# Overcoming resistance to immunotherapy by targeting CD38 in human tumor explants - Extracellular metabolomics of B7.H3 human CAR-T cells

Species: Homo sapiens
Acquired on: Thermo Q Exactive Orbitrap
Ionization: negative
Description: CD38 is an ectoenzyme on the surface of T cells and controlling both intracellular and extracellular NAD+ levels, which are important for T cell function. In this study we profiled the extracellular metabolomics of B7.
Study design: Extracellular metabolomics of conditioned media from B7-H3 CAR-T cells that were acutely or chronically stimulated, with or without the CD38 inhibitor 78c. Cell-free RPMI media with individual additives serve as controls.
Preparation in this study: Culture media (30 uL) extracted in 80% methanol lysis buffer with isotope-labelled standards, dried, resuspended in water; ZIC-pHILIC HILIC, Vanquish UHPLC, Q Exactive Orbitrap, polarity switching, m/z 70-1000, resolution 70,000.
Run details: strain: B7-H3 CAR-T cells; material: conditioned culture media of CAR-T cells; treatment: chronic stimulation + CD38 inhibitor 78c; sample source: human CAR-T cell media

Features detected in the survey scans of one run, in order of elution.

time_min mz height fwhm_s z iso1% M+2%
14.12 173.098 1.8e6 7 - - -
14.12 370.202 7.6e5 33 1 14 -
14.12 213.084 6.0e5 29 - - -
14.12 531.335 4.3e5 18 - - -
14.12 271.081 3.3e5 29 - - -
14.16 543.311 6.5e5 29 - - -
14.18 130.087 1.4e6 25 - - -
14.18 718.427 3.0e5 25 - - -
14.25 96.977 7.0e5 57 - - -
14.25 565.293 6.1e5 20 - - -
14.25 164.056 3.3e5 72 - - -
14.25 94.993 3.2e5 13 - - -
14.27 105.019 3.3e5 64 - - -
14.29 391.180 4.7e5 15 1 13 -
14.29 155.947 3.3e5 32 - - -
14.33 173.957 1.0e6 36 1 15 -
14.33 94.993 3.5e5 6 - - -
14.35 174.954 6.7e5 37 - - -
14.37 235.078 5.4e5 21 1 10 -
14.39 96.970 1.5e6 81 - - -
14.39 76.970 1.2e6 191 - - -
14.39 242.961 3.3e5 300 - - -
14.41 232.924 1.9e6 183 - - -
14.41 100.985 7.9e5 8 - - -
14.41 313.931 3.5e5 13 - - -
14.41 235.953 3.4e5 13 - - -
14.43 187.120 1.2e6 18 - - -
14.45 286.912 4.3e5 169 - - -
14.49 232.976 3.9e5 13 - - -
14.53 347.026 1.4e6 14 1 13 3
14.53 208.934 1.1e6 164 - - -
14.53 210.931 4.1e5 165 - - -
14.53 272.992 3.7e5 18 - - -
14.66 198.954 1.0e6 303 - - -
14.66 258.921 7.8e5 177 - - -
14.72 192.911 8.4e5 33 - - -
14.74 195.906 2.9e6 32 1 8 -
14.74 116.928 2.1e6 33 - - -
14.74 273.883 1.2e6 41 1 6 -
14.74 435.045 9.9e5 13 1 13 -
14.74 94.993 3.3e5 6 - - -
14.74 270.888 3.0e5 31 - - -
14.74 351.860 3.0e5 39 - - -
14.80 196.903 6.5e5 33 - - -
14.82 350.861 1.1e6 45 - - -
14.82 274.880 5.0e5 39 - - -
14.88 149.009 4.2e5 11 - - -
14.98 131.082 1.1e6 51 - - -
14.98 95.980 9.0e5 96 - - -
15.03 114.933 8.2e5 11 - - -
15.09 128.035 2.6e6 18 - - -
15.11 276.931 4.2e5 177 - - -
15.15 100.985 8.4e5 59 - - -
15.23 130.087 9.6e5 31 - - -
15.23 310.902 5.1e5 152 - - -
15.23 292.891 4.5e5 157 - - -
15.23 105.019 2.9e5 31 - - -
15.25 96.977 6.5e5 20 - - -
15.33 244.535 6.6e5 15 2 23 -
15.35 184.000 5.5e5 13 1 6 -
15.37 128.035 2.6e6 139 - - -
15.37 135.030 1.4e6 5 - - -
15.37 174.947 8.5e5 5 - - -
15.37 234.913 6.5e5 5 - - -
15.37 252.924 6.2e5 5 - - -
15.37 490.077 4.9e5 13 1 19 -
15.37 133.014 3.5e5 5 - - -
15.37 372.971 3.0e5 38 - - -
15.37 294.993 2.9e5 18 - - -
15.37 312.891 2.9e5 5 - - -
15.45 238.891 1.5e6 18 - - -
15.55 336.898 6.6e5 129 - - -
15.59 130.087 9.4e5 70 - - -
15.62 406.902 1.0e6 133 1 22 -
15.68 484.879 4.8e5 109 - - -
15.76 145.098 1.6e6 74 - - -
15.76 94.993 4.6e5 74 - - -
15.82 96.977 6.3e5 25 - - -
16.02 96.977 6.0e5 126 - - -
16.16 94.993 5.2e5 11 - - -
16.16 411.090 2.9e5 148 - - -
16.22 96.970 1.1e6 76 - - -
16.24 170.997 3.5e5 172 - - -
16.32 328.925 4.8e5 170 - - -
16.32 298.913 3.6e5 169 - - -
16.36 135.945 3.9e5 112 - - -
16.45 100.985 9.3e5 62 - - -
16.53 95.980 8.5e5 6 - - -
16.53 270.007 5.1e5 18 1 14 -
16.57 94.993 5.3e5 24 - - -
16.71 172.970 3.9e5 187 - - -
16.71 250.947 3.4e5 176 - - -
16.73 100.985 1.1e6 17 - - -
16.89 94.993 5.4e5 19 - - -
16.91 320.895 2.9e5 161 - - -
17.03 116.928 5.7e5 36 - - -
17.07 94.993 5.6e5 11 - - -
17.13 313.931 2.9e5 37 - - -
17.32 122.967 1.7e6 5 - - -
17.32 145.098 7.5e5 30 - - -
17.32 94.993 5.8e5 14 - - -
17.42 101.024 1.7e6 25 - - -
17.42 113.024 6.7e5 41 - - -
17.44 244.905 3.9e5 37 - - -
17.44 310.877 3.4e5 19 - - -
17.44 204.913 3.0e5 54 - - -
17.48 334.916 4.2e5 5 - - -
17.48 100.982 3.5e5 9 - - -
17.50 120.972 2.9e5 98 - - -
17.52 416.842 3.9e5 10 - - -
17.52 185.975 3.3e5 7 - - -
17.54 84.009 5.5e5 27 - - -
17.54 163.015 4.1e5 13 - - -
17.56 389.877 1.5e6 22 - - -
17.56 286.890 1.1e6 31 - - -
17.56 246.897 1.0e6 21 - - -
17.56 376.887 9.4e5 10 - - -
17.56 123.971 8.2e5 13 - - -
17.56 586.817 6.3e5 32 - - -
17.57 865.728 4.8e5 9 - - -
17.57 372.893 4.5e5 14 - - -
17.57 82.973 3.9e5 14 - - -
17.59 966.013 1.9e6 24 - - -
17.59 294.920 1.8e6 10 - - -
17.59 855.729 1.2e6 22 - - -
17.59 313.917 1.2e6 31 - - -
17.59 931.026 1.1e6 22 - - -
17.59 360.892 4.6e5 16 - - -
17.59 222.926 4.5e5 17 - - -
17.59 458.826 4.4e5 10 - - -
17.59 91.739 4.1e5 12 - - -
17.61 228.922 1.7e6 34 - - -
17.61 188.956 1.3e6 36 - - -
17.61 719.431 1.2e6 20 - - -
17.61 334.879 1.2e6 9 - - -
17.61 782.079 1.0e6 20 - - -
17.61 102.990 9.3e5 33 - - -
17.61 82.975 8.1e5 24 - - -
17.61 708.273 5.5e5 7 - - -
17.61 220.918 5.1e5 20 - - -
17.61 823.413 5.0e5 7 - - -
17.61 449.860 4.6e5 18 - - -
17.63 335.397 2.0e6 7 - - -
17.63 256.926 1.8e6 34 - - -
17.63 527.329 1.1e6 24 - - -
17.63 720.266 9.2e5 13 - - -
17.63 314.918 8.6e5 29 - - -
17.63 929.375 8.3e5 8 - - -
17.63 697.441 7.4e5 17 - - -
17.63 694.760 6.9e5 6 - - -
17.63 402.371 6.5e5 29 - - -
17.63 237.932 4.6e5 12 - - -
17.63 665.809 4.5e5 7 - - -
17.65 707.772 3.0e6 20 - - -
17.65 547.827 3.0e6 28 - - -
17.65 845.227 2.8e6 20 - - -
17.65 898.207 2.6e6 22 2 79 -
17.65 749.764 2.4e6 21 - - -
17.65 683.776 2.3e6 16 - - -
17.65 296.907 2.2e6 31 - - -
17.65 873.715 2.2e6 12 - - -
17.65 813.737 2.0e6 20 - - -
17.65 860.385 2.0e6 21 3 92 -
17.65 754.419 1.9e6 23 3 75 -
17.65 454.351 1.7e6 23 - - -
17.65 124.001 1.6e6 37 - - -
17.65 334.875 1.6e6 30 - - -
17.65 310.934 1.2e6 23 - - -
17.65 343.896 1.1e6 24 - - -
17.65 400.903 1.1e6 20 - - -
17.65 739.429 1.1e6 16 - - -
17.65 167.960 1.0e6 36 - - -
17.65 162.969 9.7e5 33 - - -
17.65 830.738 9.7e5 21 - - -
17.65 82.087 8.0e5 24 - - -
17.65 294.890 7.4e5 23 - - -
17.65 773.250 6.8e5 20 - - -
17.65 82.085 6.7e5 24 - - -
17.65 944.693 6.5e5 17 - - -
17.65 87.974 6.4e5 22 - - -
17.65 85.752 6.2e5 25 - - -
17.65 207.953 6.1e5 30 - - -
17.65 369.385 5.8e5 23 - - -
17.65 93.861 5.1e5 21 - - -
17.65 211.953 4.5e5 13 - - -
17.65 162.904 4.5e5 29 - - -
17.65 97.526 4.5e5 20 - - -
17.67 772.748 2.7e6 20 - - -
17.67 162.967 2.6e6 36 - - -
17.67 580.312 2.3e6 23 - - -
17.67 400.895 2.2e6 26 - - -
17.67 228.943 2.1e6 33 - - -
17.67 190.955 2.0e6 36 - - -
17.67 825.396 1.9e6 10 - - -
17.67 979.345 1.8e6 16 - - -
17.67 697.107 1.7e6 13 - - -
17.67 334.917 1.6e6 29 - - -
17.67 661.449 1.5e6 14 - - -
17.67 896.039 1.4e6 17 - - -
17.67 315.401 1.3e6 17 - - -
